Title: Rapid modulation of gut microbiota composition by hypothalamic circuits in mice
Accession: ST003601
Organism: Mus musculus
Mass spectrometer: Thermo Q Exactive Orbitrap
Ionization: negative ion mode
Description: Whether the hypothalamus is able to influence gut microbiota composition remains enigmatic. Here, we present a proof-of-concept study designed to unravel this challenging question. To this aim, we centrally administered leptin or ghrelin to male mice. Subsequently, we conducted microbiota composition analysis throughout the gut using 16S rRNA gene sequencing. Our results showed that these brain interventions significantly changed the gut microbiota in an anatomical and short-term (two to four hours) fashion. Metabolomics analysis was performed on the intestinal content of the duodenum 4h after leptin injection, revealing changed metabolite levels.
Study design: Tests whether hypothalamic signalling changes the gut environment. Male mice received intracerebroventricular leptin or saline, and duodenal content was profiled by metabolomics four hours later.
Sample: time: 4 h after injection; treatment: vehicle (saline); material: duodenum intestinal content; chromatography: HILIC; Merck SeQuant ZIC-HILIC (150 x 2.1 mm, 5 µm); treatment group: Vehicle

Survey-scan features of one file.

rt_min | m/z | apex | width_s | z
0.24 | 124.0085 | 2.2e4 | 26 | -
0.29 | 115.9220 | 1.3e5 | 36 | -
0.29 | 112.9917 | 5.6e4 | 20 | -
0.29 | 174.9649 | 2.5e4 | 26 | -
0.35 | 146.9840 | 1.4e4 | 20 | -
0.41 | 121.9454 | 6.8e5 | 23 | -
0.41 | 177.9067 | 1.2e5 | 36 | -
0.41 | 330.9188 | 6.7e4 | 39 | -
0.41 | 152.8848 | 5.5e4 | 36 | -
0.41 | 112.9829 | 4.6e4 | 26 | -
0.41 | 62.0014 | 1.7e4 | 23 | -
0.46 | 237.8612 | 3.1e4 | 26 | -
0.46 | 514.2833 | 3.0e4 | 26 | -
0.46 | 119.9500 | 2.9e4 | 20 | -
0.46 | 297.9849 | 2.4e4 | 20 | -
0.46 | 213.9381 | 2.2e4 | 20 | -
0.46 | 204.0422 | 2.2e4 | 26 | -
0.46 | 183.0185 | 2.2e4 | 23 | -
0.51 | 123.9356 | 2.1e4 | 23 | -
0.57 | 80.9753 | 8.6e5 | 23 | -
0.57 | 108.9032 | 1.7e5 | 39 | -
0.57 | 90.9804 | 9.4e4 | 13 | -
0.57 | 104.9550 | 5.3e4 | 42 | -
0.57 | 132.9555 | 5.1e4 | 36 | -
0.57 | 118.9320 | 4.2e4 | 45 | -
0.57 | 91.0222 | 2.9e4 | 36 | -
0.57 | 137.0116 | 2.8e4 | 29 | -
0.57 | 112.0055 | 1.4e4 | 23 | -
0.62 | 208.9349 | 5.9e4 | 39 | -
0.62 | 102.0206 | 2.8e4 | 20 | -
0.62 | 167.0109 | 2.5e4 | 29 | -
0.62 | 156.0676 | 2.2e4 | 29 | -
0.62 | 68.0142 | 2.0e4 | 19 | -
0.62 | 192.0343 | 2.0e4 | 26 | -
0.68 | 91.0283 | 9.3e4 | 16 | -
0.68 | 138.0320 | 8.6e4 | 33 | -
0.68 | 91.0108 | 6.7e4 | 20 | -
0.68 | 109.0169 | 1.8e4 | 29 | -
0.73 | 68.9958 | 9.3e5 | 16 | -
0.73 | 89.0251 | 7.5e5 | 13 | -
0.73 | 66.0097 | 3.6e5 | 29 | -
0.73 | 182.9983 | 2.9e5 | 29 | -
0.73 | 94.0121 | 2.1e4 | 36 | -
0.78 | 132.8691 | 8.1e5 | 46 | -
0.78 | 182.9236 | 7.6e4 | 13 | -
0.78 | 182.9686 | 2.4e4 | 16 | -
0.84 | 421.1904 | 1.5e5 | 13 | -
0.84 | 349.1658 | 6.5e4 | 20 | -
0.89 | 347.1867 | 9.0e5 | 13 | -
0.89 | 423.2060 | 8.9e5 | 13 | -
0.89 | 467.2993 | 7.2e5 | 10 | -
0.89 | 353.2701 | 3.9e5 | 20 | -
0.89 | 333.1709 | 1.6e5 | 20 | -
0.89 | 403.1809 | 9.9e4 | 24 | -
0.95 | 391.1791 | 7.9e5 | 14 | -
0.95 | 377.1985 | 6.0e5 | 14 | 1
0.95 | 407.2111 | 5.7e5 | 17 | -
0.95 | 375.2755 | 4.9e5 | 17 | -
0.95 | 387.1850 | 4.9e5 | 10 | -
0.95 | 382.3411 | 4.2e5 | 17 | -
0.95 | 393.1928 | 3.6e5 | 20 | -
0.95 | 307.1931 | 3.0e5 | 10 | -
0.95 | 363.1816 | 2.5e5 | 24 | -
0.95 | 255.2328 | 1.8e5 | 40 | -
0.95 | 323.2228 | 1.8e5 | 17 | -
0.95 | 79.9566 | 1.7e5 | 17 | -
0.95 | 365.2466 | 1.5e5 | 20 | -
0.95 | 477.3221 | 1.5e5 | 17 | -
0.95 | 379.2134 | 1.2e5 | 20 | -
0.95 | 379.1768 | 1.2e5 | 14 | -
0.95 | 79.9551 | 1.0e5 | 20 | -
0.95 | 365.1989 | 8.5e4 | 24 | -
1.01 | 91.0014 | 6.3e5 | 30 | -
1.01 | 349.2407 | 5.8e5 | 20 | -
1.01 | 405.2650 | 4.2e5 | 10 | -
1.01 | 131.0726 | 3.2e5 | 24 | -
1.01 | 66.0097 | 3.1e5 | 17 | -
1.01 | 158.0832 | 2.3e5 | 20 | -
1.01 | 158.9921 | 1.5e5 | 17 | -
1.07 | 515.2666 | 5.3e5 | 10 | -
1.07 | 96.0099 | 3.1e5 | 14 | -
1.07 | 321.1710 | 2.9e5 | 14 | -
1.07 | 219.0312 | 2.5e5 | 24 | -
1.07 | 124.5755 | 2.4e5 | 13 | -
1.07 | 129.0206 | 1.8e5 | 20 | -
1.07 | 128.0704 | 1.8e5 | 10 | -
1.07 | 277.1227 | 1.5e5 | 13 | -
1.07 | 511.2563 | 1.2e5 | 10 | -
1.07 | 122.0009 | 1.1e5 | 13 | -
1.12 | 331.1221 | 9.1e5 | 10 | -
1.12 | 376.2342 | 4.3e5 | 17 | -
1.12 | 134.8959 | 1.5e5 | 95 | -
1.12 | 144.0466 | 1.2e5 | 13 | -
1.18 | 257.1757 | 7.0e5 | 10 | -
1.18 | 148.0449 | 7.0e5 | 10 | -
1.18 | 141.9248 | 6.2e5 | 13 | -
1.18 | 138.0208 | 3.6e5 | 13 | -
1.18 | 121.0056 | 3.2e5 | 26 | -
1.18 | 126.0209 | 6.0e4 | 13 | -
1.18 | 156.0062 | 4.2e4 | 13 | -
1.23 | 171.0673 | 8.1e5 | 13 | -
1.23 | 222.0120 | 6.8e5 | 13 | -
1.23 | 327.2904 | 6.1e5 | 13 | -
1.23 | 159.1036 | 4.2e5 | 13 | -
1.23 | 355.3218 | 3.3e5 | 10 | -
1.23 | 299.2590 | 3.2e5 | 13 | -
1.23 | 255.1600 | 2.5e5 | 23 | -
1.23 | 197.0097 | 1.8e5 | 20 | -
1.23 | 340.1185 | 1.8e5 | 20 | -
1.23 | 148.9916 | 1.5e5 | 13 | -
1.23 | 416.2649 | 1.4e5 | 13 | -
1.23 | 118.0172 | 1.3e5 | 20 | -
1.23 | 109.0419 | 9.8e4 | 17 | -
1.23 | 484.2731 | 9.4e4 | 13 | -
1.23 | 110.0008 | 7.6e4 | 16 | -
1.23 | 140.0113 | 6.6e4 | 20 | -
1.23 | 253.1444 | 5.6e4 | 30 | -
1.23 | 388.9691 | 4.4e4 | 13 | -
1.23 | 107.9950 | 4.3e4 | 13 | -
1.29 | 134.0008 | 4.4e5 | 20 | -
1.29 | 218.9656 | 4.3e5 | 26 | -
1.29 | 227.1292 | 2.7e5 | 13 | -
1.29 | 365.2102 | 2.2e5 | 10 | -
1.29 | 390.2133 | 2.0e5 | 13 | -
1.29 | 191.0104 | 1.9e5 | 26 | -
1.29 | 63.9925 | 1.1e5 | 17 | -
1.29 | 364.1976 | 8.9e4 | 16 | -
1.34 | 201.1138 | 9.4e5 | 13 | -
1.34 | 185.1190 | 8.1e5 | 13 | -
1.34 | 145.0881 | 6.0e5 | 20 | -
1.34 | 159.0673 | 4.1e5 | 23 | -
1.34 | 113.0257 | 3.4e5 | 23 | -
1.34 | 327.2176 | 3.1e5 | 13 | -
1.34 | 227.0930 | 3.0e5 | 16 | -
1.34 | 199.0983 | 3.0e5 | 13 | -
1.34 | 127.0414 | 2.9e5 | 33 | -
1.34 | 225.1134 | 2.1e5 | 10 | -
1.34 | 197.0828 | 2.1e5 | 13 | -
1.34 | 387.2387 | 1.5e5 | 13 | -
1.34 | 152.0364 | 1.3e5 | 13 | -
1.34 | 371.2439 | 1.2e5 | 13 | -
1.34 | 149.0475 | 1.2e5 | 17 | -
1.34 | 169.0881 | 9.6e4 | 16 | -
1.34 | 183.0669 | 8.8e4 | 16 | -
1.34 | 194.0829 | 7.9e4 | 13 | -
1.40 | 133.0155 | 8.1e5 | 16 | -
1.40 | 375.2756 | 5.4e5 | 16 | -
1.40 | 144.9246 | 4.9e5 | 10 | -
1.40 | 160.8431 | 4.1e5 | 26 | -
1.40 | 389.2543 | 4.1e5 | 13 | -
1.40 | 201.0775 | 3.5e5 | 20 | -
1.40 | 80.9640 | 3.4e5 | 13 | -
1.40 | 185.0827 | 2.7e5 | 30 | -
1.40 | 229.0062 | 2.3e5 | 26 | -
1.40 | 214.1089 | 2.1e5 | 23 | -
1.40 | 229.1084 | 1.9e5 | 19 | -
1.40 | 100.9346 | 1.7e5 | 29 | -
1.40 | 94.0054 | 1.7e5 | 10 | -
1.40 | 405.1950 | 1.6e5 | 16 | -
1.40 | 213.0774 | 1.6e5 | 20 | -
1.40 | 283.1547 | 1.6e5 | 10 | -
1.40 | 91.0092 | 1.1e5 | 16 | -
1.40 | 135.0213 | 8.2e4 | 23 | -
1.45 | 235.0648 | 9.4e5 | 13 | -
1.45 | 195.0340 | 6.7e5 | 13 | -
1.45 | 173.0827 | 5.7e5 | 23 | -
1.45 | 241.1083 | 5.1e5 | 16 | -
1.45 | 73.9707 | 1.1e5 | 23 | -
1.45 | 122.0260 | 6.1e4 | 69 | -
1.51 | 351.0543 | 9.1e5 | 13 | -
1.51 | 409.1899 | 5.7e5 | 10 | -
1.51 | 253.1081 | 5.0e5 | 16 | -
1.51 | 401.2189 | 5.0e5 | 13 | -
1.51 | 389.2003 | 4.3e5 | 16 | -
1.51 | 176.0395 | 4.0e5 | 16 | -
1.51 | 195.0303 | 3.8e5 | 10 | -
1.51 | 243.1238 | 3.8e5 | 10 | -
1.51 | 79.9567 | 3.5e5 | 16 | -
1.51 | 116.9084 | 3.3e5 | 23 | -
1.51 | 187.0620 | 3.3e5 | 16 | -
1.51 | 125.0017 | 3.1e5 | 13 | -
1.51 | 217.1083 | 3.0e5 | 16 | -
1.51 | 151.0411 | 2.9e5 | 16 | -
1.51 | 189.0776 | 2.9e5 | 26 | -
1.51 | 71.0139 | 2.8e5 | 32 | -
1.51 | 147.0311 | 2.7e5 | 16 | -
1.51 | 163.0412 | 2.2e5 | 23 | -
1.51 | 169.0153 | 2.1e5 | 10 | -
1.51 | 251.0594 | 1.3e5 | 36 | -
1.51 | 183.0303 | 8.9e4 | 19 | -
1.56 | 173.0464 | 9.0e5 | 19 | -
1.56 | 393.1950 | 5.1e5 | 16 | -
1.56 | 121.0308 | 3.8e5 | 19 | -
1.56 | 91.9910 | 3.6e5 | 23 | -
1.56 | 203.0933 | 3.2e5 | 13 | -
1.56 | 156.0675 | 2.8e5 | 16 | -
1.56 | 85.0299 | 1.9e5 | 39 | -
1.56 | 583.2947 | 1.9e5 | 23 | -
1.56 | 162.8951 | 1.3e5 | 19 | -
1.56 | 293.0698 | 1.2e5 | 13 | -
1.56 | 82.9466 | 7.5e4 | 32 | -
1.61 | 154.9997 | 9.5e5 | 16 | -
1.61 | 142.0520 | 4.7e5 | 16 | -
1.61 | 188.9504 | 4.4e5 | 29 | -
1.61 | 353.0336 | 2.1e5 | 13 | -
1.61 | 776.5179 | 1.8e5 | 10 | -
1.61 | 184.0623 | 1.7e5 | 23 | -
1.61 | 195.0671 | 8.0e4 | 29 | -
1.67 | 219.0149 | 9.5e5 | 10 | -
1.67 | 261.0070 | 8.5e5 | 10 | -
1.67 | 263.0405 | 7.4e5 | 10 | -
1.67 | 260.0231 | 7.2e5 | 13 | -
1.67 | 132.8691 | 6.9e5 | 29 | -
1.67 | 172.0988 | 5.8e5 | 13 | -
1.67 | 171.0307 | 3.0e5 | 23 | -
1.72 | 128.9342 | 8.7e5 | 36 | -
1.72 | 137.0366 | 8.5e5 | 16 | -
1.72 | 426.1955 | 5.7e5 | 16 | -
1.72 | 116.0365 | 4.8e5 | 13 | -
1.72 | 215.0562 | 3.9e5 | 13 | -
1.72 | 139.0080 | 3.4e5 | 10 | -
1.72 | 253.0496 | 3.2e5 | 19 | -
1.72 | 169.0516 | 2.9e5 | 32 | -
1.72 | 99.0095 | 2.9e5 | 16 | -
1.72 | 273.0372 | 2.5e5 | 16 | -
1.72 | 511.2730 | 1.8e5 | 19 | -
1.72 | 181.0514 | 1.5e5 | 23 | -
1.72 | 174.0240 | 7.2e4 | 16 | -
1.77 | 303.0831 | 3.5e5 | 10 | -
1.77 | 465.3219 | 3.3e5 | 16 | -
1.77 | 84.0096 | 2.2e5 | 16 | -
1.77 | 138.0320 | 7.5e4 | 13 | -
1.83 | 203.0027 | 5.8e5 | 13 | -
1.83 | 492.2779 | 2.1e5 | 10 | -
1.83 | 279.0919 | 1.6e5 | 20 | -
1.88 | 152.9874 | 8.7e5 | 13 | -
1.88 | 267.0273 | 8.1e5 | 10 | -
1.88 | 480.2788 | 7.0e5 | 13 | 1
1.88 | 366.1015 | 4.4e5 | 13 | -
1.88 | 91.0016 | 4.2e5 | 16 | -
1.88 | 80.9656 | 3.0e5 | 13 | -
1.88 | 527.2673 | 2.5e5 | 13 | -
1.88 | 413.1818 | 2.4e5 | 10 | -
1.88 | 117.0082 | 2.2e5 | 13 | -
1.88 | 416.2111 | 2.2e5 | 19 | -
1.88 | 307.0857 | 2.2e5 | 19 | -
1.88 | 118.0181 | 1.7e5 | 29 | -
1.88 | 571.2946 | 1.6e5 | 16 | -
1.88 | 213.0409 | 9.5e4 | 16 | -
1.88 | 780.3180 | 8.4e4 | 19 | -
1.94 | 545.2776 | 4.7e5 | 10 | -
1.94 | 148.9915 | 4.6e5 | 19 | -
1.94 | 499.2723 | 4.0e5 | 13 | -
1.94 | 158.0833 | 3.8e5 | 13 | -
1.94 | 151.0444 | 3.0e5 | 23 | -
1.94 | 418.2271 | 2.8e5 | 13 | -
1.94 | 193.0182 | 1.9e5 | 23 | -
1.94 | 237.0804 | 1.1e5 | 19 | -
1.99 | 75.0088 | 7.7e5 | 10 | 1
1.99 | 223.0168 | 6.3e5 | 16 | -
1.99 | 180.8798 | 4.7e5 | 16 | -
1.99 | 227.1041 | 4.4e5 | 23 | -
1.99 | 165.0424 | 1.7e5 | 58 | -
1.99 | 191.9947 | 6.5e4 | 127 | -
2.04 | 291.0359 | 4.5e5 | 13 | -
2.04 | 143.0361 | 2.4e5 | 26 | -
2.04 | 247.0755 | 2.2e5 | 16 | -
2.04 | 476.2474 | 1.7e5 | 16 | -
2.10 | 116.0366 | 9.1e5 | 17 | -
2.10 | 175.0257 | 7.3e5 | 19 | -
2.10 | 124.9894 | 6.9e5 | 13 | -
2.10 | 478.3168 | 6.0e5 | 13 | 1
2.10 | 290.0516 | 3.8e5 | 10 | -
2.10 | 339.0934 | 3.7e5 | 13 | -
2.10 | 71.0139 | 3.1e5 | 20 | -
2.10 | 265.0450 | 3.0e5 | 10 | -
2.10 | 157.0151 | 2.6e5 | 26 | -
2.10 | 60.2541 | 2.3e5 | 13 | -
2.10 | 383.1710 | 2.1e5 | 13 | -
2.10 | 117.0570 | 2.0e5 | 49 | -
2.10 | 366.9398 | 1.8e5 | 10 | -
2.10 | 336.9727 | 1.6e5 | 10 | -
2.10 | 385.0808 | 1.6e5 | 10 | -
2.10 | 229.0057 | 1.5e5 | 30 | -
2.10 | 90.9811 | 1.4e5 | 33 | -
2.10 | 246.0443 | 1.2e5 | 43 | -
2.10 | 258.0251 | 1.2e5 | 13 | -
2.10 | 368.9369 | 1.2e5 | 13 | -
2.10 | 469.2806 | 1.1e5 | 29 | -
2.10 | 259.0045 | 1.1e5 | 17 | -
2.10 | 862.6636 | 1.1e5 | 13 | -
2.10 | 154.9998 | 8.2e4 | 46 | -
2.10 | 182.9232 | 6.8e4 | 133 | -
2.10 | 151.9999 | 6.5e4 | 30 | -
2.10 | 90.9944 | 5.8e4 | 59 | -
2.10 | 137.0004 | 5.3e4 | 59 | -
2.15 | 367.0880 | 6.9e5 | 13 | -
2.15 | 155.8753 | 2.8e5 | 17 | -
2.15 | 113.0005 | 1.0e5 | 133 | -
2.15 | 172.0275 | 8.3e4 | 75 | -
2.21 | 865.5055 | 7.0e5 | 13 | 1
2.21 | 464.3014 | 6.1e5 | 17 | -
2.21 | 272.1250 | 5.7e5 | 10 | -
2.21 | 181.0186 | 4.0e5 | 23 | -
2.21 | 631.3500 | 4.0e5 | 17 | 1
2.21 | 841.5065 | 2.1e5 | 13 | -
2.21 | 186.0780 | 1.6e5 | 13 | -
2.21 | 531.2991 | 1.5e5 | 23 | -
2.21 | 510.2893 | 1.4e5 | 13 | -
2.21 | 149.0288 | 9.9e4 | 26 | -
2.21 | 72.9932 | 5.1e4 | 82 | -
2.27 | 529.2831 | 3.8e5 | 17 | 1
2.27 | 330.1672 | 3.5e5 | 13 | -
2.27 | 515.3045 | 2.6e5 | 20 | 1
2.27 | 366.1438 | 2.4e5 | 13 | -
2.27 | 491.2281 | 2.0e5 | 20 | -
2.27 | 228.9825 | 1.5e5 | 13 | -
2.27 | 269.0448 | 9.8e4 | 23 | -
2.27 | 165.0564 | 7.9e4 | 59 | -
2.27 | 323.0411 | 6.6e4 | 13 | -
2.27 | 399.1666 | 5.8e4 | 17 | -
2.27 | 126.0321 | 5.3e4 | 43 | -
2.27 | 152.0364 | 5.0e4 | 30 | -
2.27 | 162.8951 | 4.5e4 | 20 | -
2.32 | 202.0728 | 6.4e5 | 13 | -
2.32 | 249.0075 | 5.6e5 | 13 | -
2.32 | 173.0464 | 4.2e5 | 13 | -
2.32 | 182.9816 | 3.9e5 | 150 | -
2.32 | 229.1196 | 3.5e5 | 10 | -
2.32 | 229.0541 | 3.0e5 | 13 | -
2.32 | 182.9810 | 2.7e5 | 78 | -
2.32 | 215.1040 | 1.7e5 | 13 | -
2.32 | 167.0359 | 1.5e5 | 13 | -
2.32 | 243.9680 | 1.4e5 | 65 | -
2.32 | 442.1902 | 1.3e5 | 10 | -
2.32 | 390.1957 | 1.3e5 | 13 | -
2.32 | 356.1541 | 1.1e5 | 17 | -
2.32 | 209.0131 | 8.5e4 | 20 | -
2.32 | 138.0208 | 8.0e4 | 65 | -
2.32 | 392.1208 | 7.9e4 | 17 | -
2.32 | 248.0234 | 6.7e4 | 26 | -
2.37 | 232.0651 | 9.1e5 | 13 | 1
2.37 | 177.0413 | 6.8e5 | 13 | -
2.37 | 151.0081 | 6.5e5 | 13 | -
2.37 | 295.0492 | 3.0e5 | 13 | -
2.37 | 388.1802 | 2.6e5 | 17 | -
2.37 | 150.9814 | 2.6e5 | 13 | -
2.37 | 169.0153 | 2.4e5 | 16 | -
2.37 | 242.9469 | 2.3e5 | 13 | -
2.37 | 385.1868 | 2.1e5 | 13 | -
2.37 | 223.0575 | 2.1e5 | 20 | -
2.37 | 245.1142 | 1.9e5 | 20 | -
2.37 | 178.0002 | 1.8e5 | 13 | -
2.37 | 191.0356 | 1.6e5 | 13 | -
2.37 | 244.9438 | 1.5e5 | 13 | -
2.37 | 191.0206 | 1.3e5 | 20 | -
2.37 | 220.0291 | 1.2e5 | 13 | -
2.37 | 152.9785 | 1.1e5 | 20 | -
2.37 | 821.5312 | 1.1e5 | 13 | -
2.37 | 183.0559 | 5.4e4 | 88 | -
2.43 | 387.2025 | 7.6e5 | 16 | 1
2.43 | 132.8691 | 4.4e5 | 62 | -
2.43 | 793.5044 | 2.9e5 | 16 | 1
2.43 | 259.0755 | 2.7e5 | 13 | -
2.43 | 540.3357 | 2.6e5 | 23 | -
2.43 | 233.0128 | 2.4e5 | 16 | -
2.43 | 429.2131 | 1.9e5 | 26 | -
2.43 | 795.5188 | 1.6e5 | 16 | -
2.48 | 203.0205 | 3.0e5 | 16 | -
2.48 | 204.0882 | 2.8e5 | 13 | -
2.48 | 293.0513 | 2.2e5 | 20 | -
2.48 | 178.9665 | 2.0e5 | 13 | -
2.48 | 357.1780 | 1.2e5 | 16 | -
2.48 | 138.0320 | 8.2e4 | 65 | -
2.48 | 220.9627 | 5.7e4 | 59 | -
2.48 | 508.2738 | 5.5e4 | 29 | -
2.48 | 149.0479 | 5.0e4 | 23 | -
2.54 | 406.1580 | 8.4e5 | 13 | -
2.54 | 253.0717 | 6.0e5 | 13 | -
2.54 | 379.1390 | 4.7e5 | 13 | -
2.54 | 197.9761 | 3.2e5 | 13 | -
2.54 | 265.0399 | 2.4e5 | 13 | -
2.54 | 579.3896 | 2.4e5 | 13 | -
2.54 | 840.4468 | 1.6e5 | 13 | -
2.54 | 261.0250 | 1.0e5 | 13 | -
2.54 | 244.9857 | 4.6e4 | 55 | -
2.54 | 156.0675 | 3.7e4 | 29 | -
2.59 | 199.0199 | 9.4e5 | 10 | -
2.59 | 133.0155 | 8.8e5 | 13 | -
2.59 | 179.0029 | 8.6e5 | 13 | -
2.59 | 105.0205 | 7.9e5 | 13 | -
2.59 | 82.9724 | 7.8e5 | 13 | -
2.59 | 252.0876 | 6.6e5 | 13 | -
2.59 | 181.0550 | 6.3e5 | 10 | -
2.59 | 127.0049 | 6.0e5 | 13 | -
2.59 | 80.9656 | 5.7e5 | 13 | -
2.59 | 271.0044 | 5.7e5 | 16 | -
2.59 | 262.0024 | 5.6e5 | 13 | -
2.59 | 224.0416 | 5.6e5 | 16 | -
2.59 | 165.0236 | 5.5e5 | 13 | -
